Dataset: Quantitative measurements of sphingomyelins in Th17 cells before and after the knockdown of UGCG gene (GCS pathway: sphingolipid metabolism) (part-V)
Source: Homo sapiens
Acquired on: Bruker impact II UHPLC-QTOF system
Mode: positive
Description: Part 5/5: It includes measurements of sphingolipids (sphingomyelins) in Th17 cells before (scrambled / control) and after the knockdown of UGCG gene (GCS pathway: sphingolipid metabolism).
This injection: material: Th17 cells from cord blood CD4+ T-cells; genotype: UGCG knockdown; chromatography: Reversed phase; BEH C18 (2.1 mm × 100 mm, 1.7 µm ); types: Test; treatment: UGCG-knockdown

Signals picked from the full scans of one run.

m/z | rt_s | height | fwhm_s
557.443 | 362 | 6.9e2 | 5
784.520 | 362 | 1.5e3 | 6
831.509 | 362 | 7.6e2 | 3
646.406 | 362 | 7.0e2 | 13
551.499 | 363 | 3.5e3 | 5
758.507 | 363 | 2.7e3 | 4
523.351 | 363 | 2.5e3 | 6
776.564 | 363 | 1.1e3 | 17
601.420 | 363 | 1.0e3 | 5
275.255 | 363 | 9.9e2 | 18
411.197 | 363 | 9.3e2 | 23
863.543 | 363 | 8.5e2 | 4
571.457 | 363 | 8.5e2 | 15
325.317 | 363 | 7.0e2 | 11
878.503 | 363 | 7.0e2 | 4
745.496 | 363 | 6.9e2 | 5
929.660 | 363 | 1.1e3 | 6
773.521 | 363 | 1.0e3 | 5
850.415 | 363 | 1.0e3 | 5
836.534 | 363 | 7.5e2 | 12
832.576 | 363 | 7.3e2 | 4
952.173 | 363 | 7.1e2 | 6
551.403 | 364 | 1.5e3 | 8
655.501 | 364 | 1.0e3 | 37
791.538 | 364 | 9.9e2 | 9
377.323 | 364 | 9.6e2 | 87
852.416 | 364 | 6.9e2 | 4
848.366 | 364 | 1.2e3 | 3
850.364 | 364 | 1.2e3 | 3
585.423 | 364 | 1.0e3 | 3
590.532 | 364 | 1.0e3 | 3
808.425 | 364 | 8.8e2 | 4
565.350 | 364 | 8.8e2 | 32
762.479 | 364 | 8.6e2 | 4
535.429 | 364 | 7.8e2 | 6
854.578 | 364 | 7.7e2 | 16
353.296 | 364 | 7.1e2 | 4
806.503 | 364 | 7.1e2 | 3
824.400 | 365 | 3.1e3 | 3
473.395 | 365 | 2.0e3 | 3
